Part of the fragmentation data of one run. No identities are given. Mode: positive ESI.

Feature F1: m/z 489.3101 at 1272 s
429.2974,11.6; 354.2782,5.7; 353.2697,22.1; 247.0989,6.3; 237.2197,10.5; 235.0972,15.8; 219.2155,13.5; 193.0899,6.1; 159.0656,100.0; 137.1245,5.3; 135.1157,13.5; 117.0578,10.5; 95.0831,6.4; 91.0536,28.1

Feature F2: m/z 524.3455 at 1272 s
489.3221,5.9; 431.3030,5.3; 430.3098,19.2; 429.2978,65.2; 312.2624,10.5; 311.2585,47.1; 237.2375,7.5; 219.2096,6.3; 194.0888,11.0; 193.0852,100.0; 135.1145,4.5; 103.0818,3.8; 91.0552,12.8; 81.0689,5.3

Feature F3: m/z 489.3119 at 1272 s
430.3025,9.9; 429.2948,29.9; 353.2705,28.8; 247.0955,16.5; 237.2197,39.8; 235.0989,47.1; 219.2086,32.7; 193.0849,16.4; 160.0696,13.3; 159.0658,100.0; 135.1155,10.6; 121.1017,15.8; 117.0552,24.0; 91.0544,83.1

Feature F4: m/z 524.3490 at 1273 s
431.3140,3.4; 430.3017,30.0; 429.2991,82.7; 312.2607,6.8; 311.2568,43.2; 237.2262,4.8; 219.2143,6.6; 194.0872,15.0; 193.0853,100.0; 121.0991,4.8; 91.0539,25.1

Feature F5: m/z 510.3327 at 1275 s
416.2830,5.7; 415.2781,15.6; 312.2569,6.8; 311.2594,21.2; 219.2056,3.2; 180.0742,9.1; 179.0695,100.0; 105.0325,13.5

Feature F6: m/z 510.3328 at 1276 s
416.2854,6.9; 415.2856,17.8; 312.2603,4.7; 311.2582,20.3; 180.0719,9.8; 179.0698,100.0; 123.0437,4.0; 105.0340,13.9

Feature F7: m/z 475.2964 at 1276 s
415.2773,4.3; 382.3000,15.4; 381.3008,71.1; 339.2852,11.2; 266.2557,6.1; 265.2526,5.5; 221.0816,7.3; 163.1501,4.3; 159.0681,4.7; 135.1153,4.7; 121.1024,8.0; 118.0565,8.8; 117.0556,100.0; 105.0332,30.5

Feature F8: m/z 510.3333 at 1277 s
416.2854,6.8; 415.2814,21.0; 312.2642,4.4; 311.2595,19.5; 237.2168,3.4; 180.0727,11.5; 179.0701,100.0; 123.0439,3.3; 105.0337,15.7

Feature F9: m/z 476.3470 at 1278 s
382.3021,15.1; 381.2994,59.4; 340.2855,4.8; 339.2897,8.5; 265.2591,6.1; 247.2490,5.2; 221.0836,3.3; 135.1152,3.1; 121.1021,4.3; 118.0583,7.7; 117.0545,100.0; 105.0341,16.6; 69.0698,3.3

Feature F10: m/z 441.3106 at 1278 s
381.3047,56.5; 265.2516,55.1; 247.2418,41.4; 171.0670,74.7; 159.0664,100.0; 149.1320,24.9; 135.1169,42.7; 121.1010,41.5; 117.0559,40.6; 97.1000,33.9; 95.0850,37.3; 83.0860,37.1; 81.0703,24.4; 69.0690,22.6

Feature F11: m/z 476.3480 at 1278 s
382.3033,13.4; 381.3004,58.0; 340.2967,3.2; 339.2894,7.3; 265.2583,4.7; 247.2422,5.4; 221.0804,5.6; 135.1172,5.9; 121.0998,4.5; 118.0577,5.4; 117.0553,100.0; 105.0339,23.1

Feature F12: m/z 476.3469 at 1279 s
382.3028,14.8; 381.3000,69.4; 339.2889,8.6; 265.2525,7.4; 247.2423,4.4; 237.2266,3.0; 221.0842,8.5; 135.1185,3.6; 135.0668,3.5; 121.1033,4.6; 118.0565,6.4; 117.0545,100.0; 105.0338,31.3; 95.0861,3.3

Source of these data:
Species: Glycocystis beckeri
MS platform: micrOTOF-Q II
Setting: southwestern temperate
Material: leaf extract
Phylogenetic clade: ag
Title: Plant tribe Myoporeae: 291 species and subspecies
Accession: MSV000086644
